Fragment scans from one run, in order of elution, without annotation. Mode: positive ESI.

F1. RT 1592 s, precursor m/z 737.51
719.2084 100
535.4016 70
720.3519 66
679.2262 55
690.7541 52
447.1740 47
663.4607 46
650.4607 44
381.0522 43
417.4697 42
294.3149 41
399.1010 40
308.9659 38
428.9721 38
415.0487 36
383.1862 33
501.9038 32
469.2950 32
424.7289 32
601.1775 31
701.2385 30
622.1802 29

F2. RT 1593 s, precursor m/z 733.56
714.8297 100
715.4738 95
651.3806 60
399.1606 56
531.1639 49
604.8885 45
697.2361 45
672.4490 41
546.9445 39
695.2979 38
661.5585 30
294.9263 29
407.2960 29
414.4146 27
596.7376 26
409.2783 23
575.5043 23
397.2248 22
343.4020 21
716.3047 19
653.1588 19
429.1968 18

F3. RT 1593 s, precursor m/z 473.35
413.2539 100
431.2716 91
455.1493 38
456.1998 11
357.1852 8
444.8721 7
437.3451 7
429.1768 7
454.2477 7
415.0382 6
453.7156 5
430.2659 4
349.1233 4
355.1851 4

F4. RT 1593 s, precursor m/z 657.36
657.3690 100
639.3325 22
638.5534 5
610.7648 4
611.4730 3
613.0812 3
640.4282 3
629.1998 3
484.0166 3
529.4581 3
403.1797 3
583.1815 3
576.8007 3
588.1906 2
364.2611 2
619.3347 2
621.3603 2
541.4720 2
594.4885 2
612.5590 2
357.4173 2
447.3273 2

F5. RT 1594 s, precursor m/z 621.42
621.4160 100
603.0969 20
577.2309 5
561.2900 5
505.4622 4
584.9855 3
506.0305 3
474.9657 3
563.1234 3
545.4547 3
560.1103 3
479.3211 3
324.2662 3
527.3113 2
385.0591 2
494.1951 2
308.2415 2
507.5497 2
548.4696 2
535.1723 2
306.7692 2
575.5076 2

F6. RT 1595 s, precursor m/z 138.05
96.0103 100
110.0076 79
96.9136 72
119.9874 39
94.8856 30
121.0055 29
69.9051 17
117.0573 15
82.0735 12
94.0792 6
83.9703 4

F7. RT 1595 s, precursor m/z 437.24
419.0559 100
393.3180 36
418.1627 25
419.9884 25
356.2675 16
391.2434 13
409.2906 12
376.3136 12
379.1736 11
396.0100 10
401.0255 9
366.4052 9
369.0653 9
309.1593 9
402.1630 8
243.1258 8
377.3103 7
400.3592 7
349.0934 7
373.9434 7
410.2058 7
329.2148 7

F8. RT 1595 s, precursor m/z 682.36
664.3663 100
665.0877 91
654.9083 85
638.4366 79
646.3486 66
663.3086 63
375.2501 54
639.7995 51
554.2816 51
399.9706 49
569.6119 42
639.0403 41
360.2402 41
637.4370 40
386.3407 37
537.3306 37
624.5729 36
530.0866 35
636.1601 34
401.4182 34
367.0368 33
546.3123 33

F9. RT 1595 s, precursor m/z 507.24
489.2298 100
463.2349 43
461.1033 32
507.2360 29
471.0995 25
448.1934 20
409.2153 17
490.1789 14
425.4426 13
449.0323 13
443.3095 12
447.2932 11
422.2404 11
427.3624 9
387.3992 8
423.7035 8
349.2588 8
464.1682 7
360.6654 7
379.2641 6
451.2470 6
345.1631 6

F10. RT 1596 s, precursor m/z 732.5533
714.4044 100
715.2729 52
673.3860 37
696.3867 36
478.1735 33
697.1273 31
366.3688 27
582.3318 24
577.2393 23
424.5052 22
359.2238 19
388.1858 18
584.3002 18
638.2816 18
516.6236 17
578.0355 17
496.7535 15
678.0680 15
704.7555 15
605.4341 15
599.9932 15
528.7897 13

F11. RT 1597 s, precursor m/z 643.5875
625.3433 100
626.2783 25
598.9266 20
516.3716 18
563.0259 16
580.9929 15
615.4054 13
507.3541 13
611.2571 12
210.9322 12
605.2510 11
597.5751 11
483.4283 10
515.0484 10
575.3865 10
523.1293 9
377.1054 9
558.3880 8
599.7584 8
418.2434 8
491.3667 8
390.9779 7

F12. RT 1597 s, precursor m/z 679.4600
661.1993 100
635.3544 33
621.1888 24
610.9714 18
543.1029 16
348.0376 15
643.2999 14
369.1715 13
391.1391 13
621.7310 12
373.1690 12
552.3156 11
533.1765 11
520.2971 11
335.9872 10
633.4830 10
428.1603 10
662.1194 10
503.3053 10
324.9061 9
322.8395 9
488.8423 9

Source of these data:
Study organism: Coral reef sea water
MS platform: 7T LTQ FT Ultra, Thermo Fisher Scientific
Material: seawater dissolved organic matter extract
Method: reverse phase LC, positive ESI, FT-ICR
Treatment: off reef seawater
Setting: near-shore hard bottom reef
Dataset: MetaboLights MTBLS281 - GNPS Sponge exhalent seawater contains a unique chemical profile of dissolved organic matter
Keywords: Coral reef sea water
Accession: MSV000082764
